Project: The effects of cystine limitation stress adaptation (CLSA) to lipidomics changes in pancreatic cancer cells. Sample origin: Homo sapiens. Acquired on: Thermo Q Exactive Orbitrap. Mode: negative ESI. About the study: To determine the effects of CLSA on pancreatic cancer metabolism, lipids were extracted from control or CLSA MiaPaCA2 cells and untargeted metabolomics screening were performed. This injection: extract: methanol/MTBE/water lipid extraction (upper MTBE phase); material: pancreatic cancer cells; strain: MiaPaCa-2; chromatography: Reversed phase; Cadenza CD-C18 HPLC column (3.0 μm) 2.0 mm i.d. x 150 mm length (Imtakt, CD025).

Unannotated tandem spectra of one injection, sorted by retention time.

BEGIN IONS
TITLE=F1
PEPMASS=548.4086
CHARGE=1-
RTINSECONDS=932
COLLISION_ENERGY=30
548.4084 999
487.3564 56
462.4216 28
386.9964 28
329.7038 30
248.7847 32
233.0041 31
140.0130 132
112.9867 38
101.0704 29
79.1127 29
78.9592 31
61.9882 146
60.9369 33
END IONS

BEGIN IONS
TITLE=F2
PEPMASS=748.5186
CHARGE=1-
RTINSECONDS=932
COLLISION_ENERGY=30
610.8622 95
605.1642 93
463.4995 94
378.8162 111
333.2862 97
296.9711 84
295.2278 999
283.2643 93
255.2333 772
251.2473 80
183.1031 170
148.8734 94
78.9627 80
61.9882 135
END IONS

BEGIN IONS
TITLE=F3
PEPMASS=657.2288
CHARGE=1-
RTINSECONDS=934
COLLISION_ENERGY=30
375.4825 57
112.9867 86
111.6838 51
97.2625 199
85.2146 55
78.6155 51
69.6535 241
69.6514 104
61.9883 999
END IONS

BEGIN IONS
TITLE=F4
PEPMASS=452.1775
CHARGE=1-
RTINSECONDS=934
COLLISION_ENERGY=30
399.0939 31
187.9425 32
112.9868 63
61.9882 999
END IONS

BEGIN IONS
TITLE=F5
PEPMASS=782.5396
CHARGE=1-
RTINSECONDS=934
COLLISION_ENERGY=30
569.2669 728
557.7419 858
373.1976 748
359.3583 761
343.2268 940
327.7378 810
181.7949 825
120.0282 735
61.9883 999
END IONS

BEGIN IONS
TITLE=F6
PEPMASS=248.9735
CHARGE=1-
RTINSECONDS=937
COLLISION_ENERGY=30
248.9735 999
112.9867 339
END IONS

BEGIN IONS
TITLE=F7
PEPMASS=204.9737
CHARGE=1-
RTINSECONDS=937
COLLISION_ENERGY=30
204.9737 999
164.9977 21
160.9678 20
158.9520 182
141.0123 24
140.9979 16
120.9917 29
79.9572 6
END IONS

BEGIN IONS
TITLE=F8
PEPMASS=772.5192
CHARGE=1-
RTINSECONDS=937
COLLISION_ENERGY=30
659.0566 30
279.2328 38
277.2173 395
253.2173 405
251.2020 280
227.2022 999
168.0437 35
END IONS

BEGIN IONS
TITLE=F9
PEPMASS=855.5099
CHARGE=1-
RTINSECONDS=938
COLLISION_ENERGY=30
594.2583 161
530.3683 161
416.0076 186
329.2494 621
307.1178 179
303.2326 843
253.2174 727
241.0124 999
227.2018 259
223.0008 219
152.9967 599
96.9704 166
87.8815 174
78.9593 368
END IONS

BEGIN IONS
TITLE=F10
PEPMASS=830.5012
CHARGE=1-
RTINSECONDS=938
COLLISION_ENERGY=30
775.1424 178
718.7960 160
690.1121 146
561.5454 130
485.3442 155
467.1671 133
395.0837 132
327.2328 552
283.2433 306
279.2328 800
218.9438 140
152.9970 999
86.9186 171
78.9594 285
END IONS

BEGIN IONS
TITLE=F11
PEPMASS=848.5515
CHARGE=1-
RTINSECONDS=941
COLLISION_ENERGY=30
795.3115 45
786.3781 49
770.9707 50
411.8143 46
303.2332 409
301.2181 230
281.2493 51
279.2332 999
277.2172 320
251.2014 49
204.1844 45
112.9865 49
69.0179 439
61.9883 56
END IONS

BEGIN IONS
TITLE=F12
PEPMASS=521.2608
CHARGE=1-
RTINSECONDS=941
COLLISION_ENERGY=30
372.0512 145
196.0385 165
186.7965 141
186.2039 146
145.0012 180
143.9070 145
114.0983 119
114.0832 145
112.9866 999
68.9587 500
68.9566 999
61.9882 490
57.9961 127
57.0768 130
END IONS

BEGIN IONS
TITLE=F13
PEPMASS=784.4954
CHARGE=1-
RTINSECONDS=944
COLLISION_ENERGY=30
759.2971 249
598.1122 254
515.5276 251
395.4318 229
303.2339 999
299.1071 222
235.1359 226
61.9882 878
END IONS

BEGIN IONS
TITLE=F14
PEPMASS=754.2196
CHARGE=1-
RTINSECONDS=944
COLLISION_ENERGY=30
567.0700 944
544.6875 775
399.8081 745
359.8954 755
298.2191 834
250.9717 689
239.0510 788
181.9772 746
115.9220 957
63.9055 663
61.9882 999
59.0672 692
END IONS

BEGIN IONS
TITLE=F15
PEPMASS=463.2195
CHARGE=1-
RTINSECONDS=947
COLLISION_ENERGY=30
461.0230 99
382.8309 102
301.1614 102
273.1344 131
176.9308 113
145.0516 165
113.0621 139
112.9866 134
99.0463 126
87.0093 225
69.0421 200
69.0402 999
63.9831 97
END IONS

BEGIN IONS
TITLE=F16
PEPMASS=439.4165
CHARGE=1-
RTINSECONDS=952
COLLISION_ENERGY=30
439.4161 999
346.2086 9
336.1336 9
311.7946 9
301.9443 9
263.0988 10
227.2018 21
150.0448 9
115.0688 8
101.8567 10
89.0139 9
70.0082 9
65.0587 9
61.9881 15
END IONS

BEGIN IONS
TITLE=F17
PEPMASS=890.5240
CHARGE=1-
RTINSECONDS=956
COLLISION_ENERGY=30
716.9875 62
656.2897 58
380.6521 48
332.1384 50
216.9486 51
189.8829 43
184.8436 46
124.8375 48
112.9868 999
109.1366 42
69.0173 460
69.0156 76
61.8937 49
END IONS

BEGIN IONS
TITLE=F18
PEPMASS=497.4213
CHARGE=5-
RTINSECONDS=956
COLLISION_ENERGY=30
1806.7051 19
1597.3593 17
1518.9758 16
1158.2091 19
1067.3033 17
625.1921 15
587.2993 15
497.4212 999
345.7299 15
338.5533 14
317.1777 15
204.1107 14
201.2574 15
178.8632 15
END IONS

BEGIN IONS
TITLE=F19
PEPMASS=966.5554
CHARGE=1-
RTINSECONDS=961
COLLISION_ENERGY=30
866.3707 32
812.4585 30
679.2800 32
595.8781 34
575.4016 30
482.3702 32
316.7398 30
112.9867 999
END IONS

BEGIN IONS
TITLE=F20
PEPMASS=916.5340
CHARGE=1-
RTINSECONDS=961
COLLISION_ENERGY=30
912.3017 37
858.3401 33
817.0872 32
697.9197 32
583.6005 33
575.5007 34
572.5205 31
548.9158 31
494.9507 33
112.9868 999
75.0772 32
69.0648 228
69.0629 88
END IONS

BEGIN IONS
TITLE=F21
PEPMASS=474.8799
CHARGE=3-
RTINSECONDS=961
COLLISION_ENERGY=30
1174.7982 679
1169.8367 580
968.6827 589
594.4927 520
555.8931 597
419.2151 558
346.2793 560
336.3185 544
191.4209 513
145.0515 548
137.5919 622
127.0409 694
112.9867 999
99.0261 503
END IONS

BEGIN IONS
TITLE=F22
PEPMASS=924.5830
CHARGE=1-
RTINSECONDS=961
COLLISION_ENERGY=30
842.7752 36
839.1058 36
640.3337 31
477.9271 35
471.5677 34
389.3921 31
330.2523 119
329.2489 999
327.2330 193
283.2433 151
227.7711 45
168.0439 62
167.0195 34
78.9592 45
END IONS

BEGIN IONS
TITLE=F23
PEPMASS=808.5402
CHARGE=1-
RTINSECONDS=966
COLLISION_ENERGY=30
791.3177 109
649.0364 97
510.8557 97
283.2644 641
257.1763 224
165.1846 86
148.0053 102
115.9804 96
106.9221 98
83.0507 999
END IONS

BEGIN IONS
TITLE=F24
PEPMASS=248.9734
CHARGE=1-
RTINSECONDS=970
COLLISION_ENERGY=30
248.9734 999
112.9867 153
END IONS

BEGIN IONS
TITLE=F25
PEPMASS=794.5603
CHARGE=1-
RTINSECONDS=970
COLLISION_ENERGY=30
303.2333 52
271.2280 340
255.2332 999
END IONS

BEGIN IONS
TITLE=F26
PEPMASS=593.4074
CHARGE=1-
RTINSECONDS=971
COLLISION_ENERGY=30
537.0889 973
505.2177 929
368.2015 995
301.2590 936
241.9197 840
200.0975 999
169.0390 964
71.9182 878
END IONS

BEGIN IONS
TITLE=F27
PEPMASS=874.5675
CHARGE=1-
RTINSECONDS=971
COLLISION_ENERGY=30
730.8276 85
656.4354 93
540.7912 84
503.2695 83
378.1048 93
320.3241 81
305.2493 638
303.2332 999
301.2174 397
276.2758 82
257.2279 133
249.7415 84
222.1251 82
127.9482 82
END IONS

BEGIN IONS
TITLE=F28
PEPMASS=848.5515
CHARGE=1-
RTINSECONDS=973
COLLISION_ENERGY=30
478.2952 56
327.2334 356
283.2433 226
281.2488 40
254.2207 42
253.2176 999
229.1961 45
224.0698 61
168.0440 76
END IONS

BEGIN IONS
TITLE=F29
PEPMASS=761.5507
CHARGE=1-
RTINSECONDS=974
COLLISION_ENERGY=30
702.5285 30
701.5284 352
168.0439 999
122.9863 41
78.9594 249
END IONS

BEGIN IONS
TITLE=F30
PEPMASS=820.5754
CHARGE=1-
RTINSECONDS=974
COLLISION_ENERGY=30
707.6210 35
283.2646 41
281.2488 999
271.2280 314
152.9970 30
END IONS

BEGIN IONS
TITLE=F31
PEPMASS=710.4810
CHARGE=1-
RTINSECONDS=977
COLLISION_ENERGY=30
688.6808 116
635.9578 107
303.3529 94
277.2178 489
253.2173 999
190.1278 107
188.9913 99
108.0476 102
END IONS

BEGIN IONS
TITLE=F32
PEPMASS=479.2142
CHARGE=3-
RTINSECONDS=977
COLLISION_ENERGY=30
1195.8239 597
1105.3230 643
1027.6431 594
927.0574 576
567.9823 595
554.3204 633
546.8684 668
513.9752 611
335.0132 764
296.0380 783
168.8338 569
145.2797 565
114.9312 572
99.0461 999
END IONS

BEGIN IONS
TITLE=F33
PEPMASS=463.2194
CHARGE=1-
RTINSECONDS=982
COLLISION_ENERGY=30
273.1357 546
259.1185 709
162.9390 641
160.9363 790
160.0697 501
145.0512 722
144.1222 522
135.0967 532
99.0462 784
87.0094 865
61.9883 999
57.0343 789
END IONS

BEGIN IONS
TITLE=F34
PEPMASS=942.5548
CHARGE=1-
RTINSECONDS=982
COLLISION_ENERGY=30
112.9867 999
END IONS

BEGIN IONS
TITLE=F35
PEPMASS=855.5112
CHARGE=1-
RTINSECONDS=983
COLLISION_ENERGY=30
823.3754 150
775.1885 136
577.7350 117
538.6253 119
522.6176 133
393.0142 124
391.2240 133
301.2179 491
292.1860 121
255.2330 999
254.8275 123
241.0125 590
152.9964 166
65.0412 127
END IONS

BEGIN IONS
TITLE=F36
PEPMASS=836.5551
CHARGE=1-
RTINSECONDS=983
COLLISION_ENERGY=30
705.2020 185
579.8232 150
437.2033 163
404.6754 167
399.3041 168
365.1100 157
329.2491 999
301.2172 827
267.2328 711
241.2168 176
229.0897 142
220.7900 165
81.0675 172
END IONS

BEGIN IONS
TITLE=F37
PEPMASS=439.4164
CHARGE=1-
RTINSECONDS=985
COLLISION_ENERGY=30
439.4162 999
393.9807 7
284.9297 6
227.9001 7
224.7567 7
188.1716 6
168.9139 6
129.8710 6
59.9548 6
57.8946 6
END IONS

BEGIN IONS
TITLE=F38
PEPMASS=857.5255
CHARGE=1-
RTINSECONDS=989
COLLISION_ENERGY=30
527.6035 101
441.2404 92
305.2486 664
282.0188 99
279.2331 999
253.2176 694
241.0126 767
223.0015 119
154.8557 94
152.9973 310
121.1489 92
117.0735 91
78.9592 138
END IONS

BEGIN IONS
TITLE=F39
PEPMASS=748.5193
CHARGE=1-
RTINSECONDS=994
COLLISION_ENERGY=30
281.2487 56
253.2175 531
227.2022 999
199.1710 99
168.0438 43
END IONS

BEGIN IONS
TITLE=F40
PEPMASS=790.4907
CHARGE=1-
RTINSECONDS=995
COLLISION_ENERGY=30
733.9121 34
112.9868 999
END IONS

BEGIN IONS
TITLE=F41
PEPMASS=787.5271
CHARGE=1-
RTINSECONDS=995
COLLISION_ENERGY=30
726.0482 30
659.5136 59
404.4850 30
352.6874 31
243.1005 34
112.9867 999
END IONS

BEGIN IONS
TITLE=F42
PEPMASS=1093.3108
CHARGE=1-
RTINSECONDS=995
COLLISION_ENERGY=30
1069.3435 873
967.6627 879
864.9189 939
689.4434 906
578.1182 818
517.3018 850
402.2469 870
348.1393 873
320.7762 835
306.3299 999
295.7491 820
232.2029 805
136.9680 810
99.0832 891
END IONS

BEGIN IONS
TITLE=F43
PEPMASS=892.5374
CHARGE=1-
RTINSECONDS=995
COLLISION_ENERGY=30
651.1319 87
518.1122 90
484.1360 78
441.9065 87
269.7574 79
195.2213 83
167.1339 74
130.1667 79
112.9868 999
END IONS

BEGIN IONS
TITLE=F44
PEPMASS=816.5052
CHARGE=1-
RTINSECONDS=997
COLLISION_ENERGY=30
736.8044 34
533.2081 33
112.9868 999
85.8956 32
END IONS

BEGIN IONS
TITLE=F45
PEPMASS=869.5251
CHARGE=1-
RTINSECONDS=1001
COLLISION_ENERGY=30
590.1736 72
565.2797 256
471.2687 64
403.2268 258
303.2332 962
297.0385 110
287.7444 67
279.9819 62
267.2328 999
266.9574 59
241.0123 831
227.7861 78
223.0022 63
152.9967 275
END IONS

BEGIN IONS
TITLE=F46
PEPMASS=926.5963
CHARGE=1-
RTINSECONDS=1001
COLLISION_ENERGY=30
330.2528 30
329.2490 999
285.2590 73
END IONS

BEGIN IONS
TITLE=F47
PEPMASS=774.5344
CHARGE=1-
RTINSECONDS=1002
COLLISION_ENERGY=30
254.2209 30
253.2175 999
END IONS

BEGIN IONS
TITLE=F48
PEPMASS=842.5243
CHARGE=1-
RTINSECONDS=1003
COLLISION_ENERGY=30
608.6446 30
253.2175 50
112.9867 999
END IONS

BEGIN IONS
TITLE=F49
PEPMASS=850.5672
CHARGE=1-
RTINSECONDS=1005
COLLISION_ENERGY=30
478.2957 34
330.2528 32
329.2489 615
285.2589 52
279.2329 69
254.2207 42
253.2175 999
224.0699 51
168.0440 65
END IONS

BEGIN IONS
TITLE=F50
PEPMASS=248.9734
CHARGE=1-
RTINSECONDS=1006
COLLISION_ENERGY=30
248.9734 999
228.9899 6
205.0470 17
112.9867 13
103.9212 12
END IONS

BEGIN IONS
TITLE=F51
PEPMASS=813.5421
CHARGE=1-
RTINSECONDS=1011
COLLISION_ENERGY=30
112.9867 999
68.8804 176
68.8785 60
END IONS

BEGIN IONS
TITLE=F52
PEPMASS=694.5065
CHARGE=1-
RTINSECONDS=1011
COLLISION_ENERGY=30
661.3237 112
592.1359 118
563.8317 107
540.8710 125
457.2307 109
435.1068 102
382.0717 102
340.6739 129
255.2332 999
158.8651 107
107.0190 103
END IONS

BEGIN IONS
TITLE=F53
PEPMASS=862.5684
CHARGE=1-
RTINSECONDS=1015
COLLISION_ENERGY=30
327.2334 85
283.2440 66
268.2363 43
267.2330 999
168.0438 48
END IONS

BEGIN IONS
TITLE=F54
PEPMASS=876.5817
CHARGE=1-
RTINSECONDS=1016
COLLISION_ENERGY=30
329.2490 203
303.2331 34
280.2365 31
279.2330 999
168.0442 64
END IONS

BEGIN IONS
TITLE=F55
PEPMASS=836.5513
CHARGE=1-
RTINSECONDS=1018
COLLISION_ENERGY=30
646.2540 54
327.2329 295
283.2428 228
241.2177 999
171.1479 46
158.8860 49
120.0571 45
103.9361 47
66.0883 49
58.9313 56
END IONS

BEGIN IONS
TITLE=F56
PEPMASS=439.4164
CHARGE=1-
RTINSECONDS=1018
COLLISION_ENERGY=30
439.4162 999
405.2979 10
280.8160 10
240.1165 10
215.9143 11
169.9741 10
112.9865 12
59.0135 11
51.9400 10
END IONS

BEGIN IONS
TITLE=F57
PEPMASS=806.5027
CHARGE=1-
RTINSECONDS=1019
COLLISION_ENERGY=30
804.5380 52
737.8187 45
661.2672 46
637.3461 47
600.0771 46
463.2252 64
391.2273 44
327.2334 567
283.2431 224
255.2331 957
201.1573 68
173.1944 45
152.9968 999
78.9595 460
END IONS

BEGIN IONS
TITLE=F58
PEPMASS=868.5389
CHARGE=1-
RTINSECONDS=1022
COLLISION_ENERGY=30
112.9867 999
END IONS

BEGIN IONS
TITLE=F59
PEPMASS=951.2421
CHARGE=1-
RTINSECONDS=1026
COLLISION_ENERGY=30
802.7892 51
760.2396 53
754.7523 54
340.2934 57
276.3106 52
223.0289 732
204.8854 54
165.0418 713
149.0103 278
120.0114 50
93.0021 100
92.9297 61
91.0229 999
90.9343 49
END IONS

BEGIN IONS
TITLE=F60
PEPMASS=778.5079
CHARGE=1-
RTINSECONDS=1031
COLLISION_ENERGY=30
429.8776 60
410.9971 52
327.2333 216
283.2437 225
255.2332 65
253.2177 999
253.0626 51
214.0494 192
196.0388 213
140.0129 608
107.0877 52
94.8836 50
78.9594 511
59.0137 72
END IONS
